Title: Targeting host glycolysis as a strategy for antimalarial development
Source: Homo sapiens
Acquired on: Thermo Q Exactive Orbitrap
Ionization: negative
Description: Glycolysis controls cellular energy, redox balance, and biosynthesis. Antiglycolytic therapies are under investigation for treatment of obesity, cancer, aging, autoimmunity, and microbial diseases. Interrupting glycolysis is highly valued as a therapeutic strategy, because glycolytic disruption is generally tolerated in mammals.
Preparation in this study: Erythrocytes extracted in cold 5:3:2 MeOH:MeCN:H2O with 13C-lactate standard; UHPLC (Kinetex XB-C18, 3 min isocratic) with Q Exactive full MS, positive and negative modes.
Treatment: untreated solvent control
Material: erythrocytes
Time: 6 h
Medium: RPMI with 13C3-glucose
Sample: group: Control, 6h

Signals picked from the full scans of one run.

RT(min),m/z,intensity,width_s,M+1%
0.05,85.003,8.8e5,12,-
0.14,83.023,1.3e6,9,-
0.14,75.007,8.3e5,7,-
0.14,136.050,1.0e5,6,-
0.16,74.023,2.5e5,8,-
0.16,170.027,9.0e3,6,-
0.23,83.023,1.1e6,3,-
0.23,136.050,8.5e4,6,-
0.25,75.007,7.2e5,6,-
0.29,68.012,1.3e6,5,-
0.30,112.984,4.7e5,20,-
0.35,83.023,1.1e6,4,-
0.35,75.007,7.4e5,6,-
0.37,136.050,8.6e4,6,-
0.39,68.012,1.5e6,6,-
0.39,83.023,1.2e6,4,-
0.39,85.003,7.7e5,10,-
0.39,65.997,3.1e5,32,-
0.39,170.027,9.1e3,6,-
0.39,151.061,9.0e3,17,-
0.39,202.025,8.8e3,14,-
0.42,68.013,1.1e6,5,-
0.46,68.012,1.5e6,6,-
0.46,75.007,7.3e5,3,-
0.49,68.013,1.2e6,4,-
0.49,60.016,1.1e6,2,2
0.50,85.003,8.9e5,4,-
0.50,75.007,8.2e5,2,-
0.50,74.023,2.6e5,13,-
0.50,97.039,1.5e5,41,-
0.51,108.019,1.5e5,22,-
0.53,91.028,1.1e5,20,-
0.54,85.003,8.7e5,3,-
0.54,75.007,8.0e5,5,-
0.54,98.023,7.5e5,30,-
0.54,109.039,3.0e5,37,-
0.54,74.023,2.4e5,8,-
0.55,68.012,1.5e6,9,-
0.57,124.998,1.1e4,46,-
0.58,91.028,9.1e4,3,-
0.59,60.016,1.5e6,8,-
0.60,83.023,1.1e6,12,-
0.60,237.974,1.0e4,8,-
0.60,232.869,9.4e3,18,-
0.60,196.072,8.9e3,39,-
0.62,60.018,4.4e4,9,-
0.63,75.007,7.4e5,4,-
0.63,165.058,8.5e3,40,-
0.66,136.050,9.0e4,12,-
0.67,112.984,4.8e5,10,-
0.68,60.016,1.5e6,3,-
0.68,74.023,2.3e5,7,-
0.70,89.023,4.8e5,14,-
0.70,115.021,8.5e3,7,-
0.71,68.013,1.4e6,5,-
0.71,83.023,1.1e6,8,-
0.71,75.007,7.3e5,5,-
0.71,203.082,2.1e5,20,13
0.72,86.000,9.4e3,20,-
0.74,60.015,1.5e6,5,1
0.74,68.012,1.4e6,3,-
0.75,65.997,2.9e5,15,-
0.75,159.014,8.6e3,14,-
0.76,68.013,1.3e6,4,-
0.76,83.023,1.1e6,2,-
0.76,91.028,9.5e4,9,-
0.77,60.016,1.6e6,2,-
0.77,121.050,9.3e3,12,-
0.79,115.038,1.1e5,20,-
0.80,68.012,1.3e6,5,-
0.80,83.023,1.1e6,7,-
0.80,74.023,2.4e5,10,-
0.80,159.065,8.8e3,13,-
0.80,127.997,8.8e3,28,-
0.88,60.016,1.3e6,3,-
0.91,60.015,1.5e6,9,-
0.91,83.023,1.2e6,9,-
0.91,85.003,7.9e5,11,-
0.91,75.007,7.3e5,3,-
0.91,136.050,9.9e4,10,-
0.91,91.028,9.5e4,4,-
0.91,369.925,9.4e3,19,-
0.91,171.065,9.1e3,11,-
0.91,228.204,8.8e3,18,-
0.91,109.998,8.6e3,19,-
0.92,112.984,3.7e5,14,-
0.92,116.919,1.0e4,13,-
0.92,173.081,9.5e3,11,-
0.92,269.248,9.4e3,31,-
0.95,68.012,1.2e6,4,-
0.96,60.015,1.4e6,4,-
0.96,85.003,8.0e5,2,-
0.96,162.066,9.0e3,44,-
0.97,87.043,1.4e5,26,6
0.97,91.028,1.0e5,9,-
1.00,85.003,7.1e5,3,-
1.01,68.012,1.3e6,3,-
1.02,60.016,1.4e6,3,-
1.02,108.019,1.4e5,26,-
1.04,75.007,7.6e5,11,-
1.04,106.039,1.9e5,15,-
1.08,89.023,5.1e5,20,-
1.09,611.144,1.1e5,4,22
1.09,305.068,8.5e4,4,26
1.09,354.061,8.0e4,4,-
1.10,134.893,7.6e6,4,-
1.10,136.890,2.4e6,4,-
1.10,197.807,1.3e6,3,-
1.10,195.810,9.6e5,3,-
1.10,199.804,6.0e5,3,-
1.10,132.899,3.8e5,4,-
1.10,137.890,2.8e5,3,-
1.10,201.801,1.3e5,3,-
1.10,211.928,7.0e4,3,-
1.10,210.930,6.0e4,2,-
1.10,338.066,3.5e4,3,-
1.11,146.044,4.9e6,3,5
1.11,132.029,4.5e6,3,5
1.11,195.050,3.7e6,3,7
1.11,92.926,9.9e5,3,-
1.11,165.836,8.8e5,3,-
1.11,163.839,8.7e5,3,-
1.11,135.893,8.4e5,4,-
1.11,94.923,6.7e5,3,-
1.11,191.055,5.2e5,3,-
1.11,162.841,4.3e5,3,-
1.11,165.039,4.1e5,3,-
1.11,164.838,4.0e5,3,-
1.11,167.833,2.9e5,3,-
1.11,133.013,2.9e5,3,-
1.11,259.022,2.4e5,3,16
1.11,318.076,1.7e5,3,-
1.11,147.028,1.4e5,2,-
1.11,262.032,1.3e5,2,-
1.11,211.000,1.3e5,3,-
1.11,102.054,1.3e5,3,-
1.11,203.066,1.1e5,4,-
1.11,213.007,8.5e4,3,-
1.11,425.080,5.8e4,3,-
1.11,290.036,5.8e4,2,-
1.11,261.038,5.6e4,2,-
1.11,217.082,5.5e4,3,-
1.11,193.034,5.3e4,5,-
1.11,505.988,5.2e4,2,-
1.11,289.033,5.2e4,2,-
1.11,260.088,4.0e4,3,-
1.11,171.040,3.9e4,3,-
1.11,160.060,2.6e4,3,-
1.12,160.841,5.2e5,3,-
1.12,162.838,5.0e5,2,-
1.12,142.971,4.2e5,2,-
1.12,154.927,4.1e5,3,-
1.12,177.039,3.6e5,3,-
1.12,200.932,2.8e5,5,-
1.12,204.004,2.8e5,3,-
1.12,189.988,2.7e5,3,-
1.12,290.088,2.4e5,3,-
1.12,114.018,1.8e5,26,-
1.12,99.924,1.6e5,2,-
1.12,206.001,9.9e4,2,-
1.12,88.986,9.6e4,3,-
1.12,191.985,7.0e4,2,-
1.14,96.920,1.7e6,3,-
1.14,150.885,1.0e6,3,-
1.14,152.882,9.9e5,3,-
1.14,226.816,5.1e5,3,-
1.14,131.045,4.9e5,10,-
1.14,104.034,4.1e5,5,-
1.14,166.859,3.6e5,3,-
1.15,108.900,3.9e6,3,-
1.15,110.897,2.4e6,3,-
1.15,300.749,8.0e5,3,-
1.15,224.818,3.5e5,3,-
1.15,112.894,3.4e5,3,-
1.15,242.790,2.5e5,3,-
1.15,316.850,1.4e5,3,-
1.15,161.993,1.3e5,3,-
1.16,89.023,2.5e7,4,6
1.16,116.971,6.6e6,4,2
1.16,92.033,5.3e6,8,-
1.16,102.955,3.8e6,3,-
1.16,146.982,2.0e6,3,6
1.16,112.984,1.5e6,3,-
1.16,157.011,1.4e6,3,-
1.16,104.952,1.3e6,3,-
1.16,118.929,1.1e6,3,-
1.16,201.037,8.1e5,3,-
1.16,203.020,4.7e5,3,-
1.16,162.956,4.2e5,3,-
1.16,149.992,4.0e5,3,-
1.16,120.926,3.4e5,3,-
1.16,198.975,2.7e5,4,-
1.16,128.958,2.6e5,10,-
1.16,160.021,2.4e5,3,-
1.16,282.936,2.3e5,3,-
1.16,184.959,2.1e5,3,-
1.16,258.892,2.0e5,2,-
1.16,213.049,1.9e5,4,-
1.16,272.908,1.8e5,3,-
1.16,266.963,1.7e5,3,-
1.16,356.869,1.7e5,3,-
1.16,250.860,1.7e5,3,-
1.16,260.889,1.7e5,2,-
1.16,248.863,1.6e5,3,-
1.16,332.825,1.5e5,2,-
1.16,370.885,1.5e5,3,-
1.16,288.882,1.5e5,3,-
1.16,205.017,1.5e5,3,-
1.16,172.985,1.4e5,3,-
1.16,348.837,1.4e5,3,-
1.16,274.866,1.4e5,3,-
1.16,346.840,1.4e5,3,-
1.16,354.911,1.3e5,5,-
1.16,194.988,1.3e5,3,-
1.16,274.905,1.3e5,8,-
1.16,164.953,1.3e5,3,-
1.16,218.994,1.3e5,3,-
1.16,266.834,1.2e5,5,-
1.16,364.939,1.2e5,3,-
1.16,332.863,1.2e5,3,-
1.16,380.914,1.1e5,3,-
1.16,290.879,1.1e5,2,-
1.16,364.811,9.6e4,6,-
1.16,256.934,9.6e4,8,-
1.16,190.904,8.0e4,8,-
1.16,362.814,6.9e4,7,-
1.16,284.934,6.6e4,6,-
1.17,218.042,9.0e6,9,4
1.17,215.032,8.3e6,9,7
1.17,127.000,4.8e6,11,3
1.17,145.060,2.6e6,11,5
1.17,132.945,1.6e6,11,-
1.17,272.098,1.6e6,4,10
1.17,171.026,1.4e6,3,8
1.17,269.088,1.2e6,4,15
1.17,128.034,1.1e6,9,5
1.17,71.012,8.9e5,2,11
1.17,228.071,7.5e5,3,-
1.17,225.061,6.7e5,3,-
1.17,134.942,5.2e5,11,-
1.17,349.105,5.1e5,4,16
1.17,124.006,4.3e5,7,-
1.17,216.027,4.2e5,3,-
1.17,213.016,3.3e5,3,-
1.17,174.036,3.0e5,3,-
1.17,209.004,2.9e5,4,-
1.17,275.108,2.6e5,4,-
1.17,227.064,2.3e5,3,-
1.17,296.952,2.0e5,3,-
1.17,187.000,1.9e5,3,-
1.17,181.070,1.6e5,4,-
1.17,312.926,1.6e5,11,-
1.17,291.007,1.6e5,3,-
1.17,450.985,1.5e5,5,-
1.17,379.011,1.5e5,3,-
1.17,466.959,1.3e5,5,-
1.17,224.978,1.3e5,10,-
1.17,394.929,1.3e5,3,-
1.17,298.910,1.2e5,7,-
1.17,404.958,1.1e5,6,-
1.17,372.882,1.1e5,6,-
1.17,280.978,1.1e5,4,-
1.17,461.014,1.1e5,2,-
1.17,186.037,1.0e5,3,-
1.17,152.045,1.0e5,8,-
1.17,352.115,9.9e4,5,-
1.17,452.982,9.4e4,3,-
1.17,298.950,9.1e4,6,-
1.17,314.924,7.3e4,10,-
1.17,401.991,7.0e4,10,-
1.17,148.050,5.9e4,5,-
1.18,237.091,1.1e8,3,8
1.18,87.007,6.9e6,2,7
1.18,319.094,6.3e6,3,10
1.18,182.065,5.2e6,3,3
1.18,179.055,4.6e6,3,8
1.18,335.068,4.0e6,3,11
1.18,311.024,3.9e6,5,12
1.18,61.987,3.4e6,5,-
1.18,235.075,2.2e6,3,10
1.18,305.079,2.1e6,3,-
1.18,306.076,2.0e6,5,8
1.18,90.017,1.5e6,3,-
1.18,497.172,1.5e6,3,15
1.18,321.052,1.5e6,3,-
1.18,513.145,1.2e6,3,18
1.18,142.974,1.2e6,11,-
1.18,119.033,9.1e5,3,-
1.18,164.054,8.9e5,7,-
1.18,122.974,8.3e5,3,-
1.18,161.044,8.2e5,9,8
1.18,242.087,7.6e5,3,-
1.18,417.071,7.4e5,3,-
1.18,120.037,6.8e5,3,-
1.18,238.089,6.6e5,3,-
1.18,113.023,6.2e5,4,-
1.18,420.165,6.1e5,3,-
1.18,116.033,6.1e5,3,-
1.18,417.154,6.0e5,4,-
1.18,401.097,5.8e5,3,-
1.18,101.023,5.6e5,17,-
1.18,475.189,4.9e5,3,-
1.18,253.086,4.8e5,3,-
1.18,74.022,4.7e5,3,-
1.18,223.019,4.5e5,16,-
1.18,143.034,4.3e5,4,-
1.18,393.027,4.0e5,3,-
1.18,102.026,4.0e5,5,-
1.18,403.055,3.6e5,3,-
1.18,328.058,3.5e5,5,-
1.18,169.011,3.5e5,2,-
1.18,180.049,3.3e5,3,-
1.18,365.078,3.3e5,3,-
1.18,515.048,3.1e5,2,-
1.18,118.049,3.1e5,5,-
1.18,320.997,2.9e5,3,-
1.18,499.074,2.8e5,2,-
1.18,238.993,2.7e5,15,-
1.18,491.004,2.7e5,3,-
1.18,130.049,2.7e5,5,-
1.18,344.032,2.6e5,5,-
1.18,475.029,2.6e5,3,-
1.18,377.053,2.5e5,3,-
1.18,131.033,2.4e5,3,-
1.18,336.971,2.2e5,10,-
1.18,387.082,2.2e5,3,-
1.18,270.082,2.1e5,3,-
1.18,409.001,2.1e5,3,-
1.18,571.104,2.1e5,4,-
1.18,122.043,2.0e5,3,-
1.18,267.072,1.9e5,3,-
1.18,306.981,1.9e5,4,-
1.18,395.023,1.8e5,3,-
1.18,347.089,1.8e5,2,-
1.18,587.078,1.7e5,3,-
1.18,149.044,1.7e5,4,-
1.18,315.018,1.3e5,5,-
1.18,129.018,1.3e5,5,-
1.18,134.044,1.2e5,5,-
1.18,136.050,1.2e5,15,-
1.18,418.973,1.2e5,4,-
1.18,379.050,1.2e5,2,-
1.18,322.955,1.1e5,9,-
1.18,468.956,1.1e5,5,-
1.18,254.968,1.1e5,15,-
1.18,85.028,1.1e5,12,-
1.18,378.955,1.0e5,10,-
1.18,573.101,1.0e5,5,-
1.18,396.927,9.5e4,5,-
1.18,151.051,9.2e4,5,-
1.18,403.000,8.7e4,10,-
1.18,172.021,8.5e4,3,-
1.18,555.130,7.8e4,3,-
1.18,99.007,5.8e4,13,-
1.19,114.054,1.2e6,3,-
1.19,88.039,8.5e5,3,-
1.19,130.061,4.4e5,3,-
1.19,79.955,2.4e5,5,-
1.19,199.022,9.4e4,7,-
1.19,60.018,8.3e4,8,-
1.19,352.945,7.5e4,9,-
1.20,89.023,2.0e7,4,-
1.20,78.984,9.7e6,2,-
1.20,63.961,4.4e6,2,-
1.20,80.980,4.4e5,2,-
1.20,262.059,3.2e5,2,-
1.20,259.049,2.9e5,2,-
1.20,136.943,2.6e5,2,-
1.20,160.988,2.2e5,2,-
1.20,173.103,1.9e5,15,-
1.20,146.971,1.0e5,7,-
1.21,295.050,4.5e6,8,9
1.21,116.070,2.4e6,3,-
1.21,180.065,1.6e6,3,-
1.21,138.055,7.7e5,2,-
1.21,368.982,5.6e5,8,9
1.21,148.042,5.3e5,2,-
1.21,256.059,5.0e5,3,-
1.21,198.074,3.4e5,3,-
1.21,384.956,3.2e5,8,-
1.21,444.912,3.1e5,5,-
1.21,386.953,2.9e5,7,-
1.21,442.915,2.9e5,5,-
1.21,353.008,2.8e5,8,-
1.21,502.871,2.4e5,3,-
1.21,426.941,2.3e5,9,-
1.21,168.856,2.3e5,6,-
1.21,355.005,2.3e5,5,-
1.21,518.844,1.9e5,3,-
1.21,258.056,1.7e5,4,-
1.21,187.041,1.6e5,3,-
1.21,184.830,1.5e5,6,-
1.21,504.868,1.4e5,3,-
1.21,460.886,1.4e5,4,-
1.21,132.011,1.4e5,3,-
1.21,91.027,1.3e5,10,-
1.21,486.896,1.3e5,5,-
1.21,500.873,1.2e5,7,-
1.21,178.050,1.2e5,3,-
1.21,458.889,1.2e5,5,-
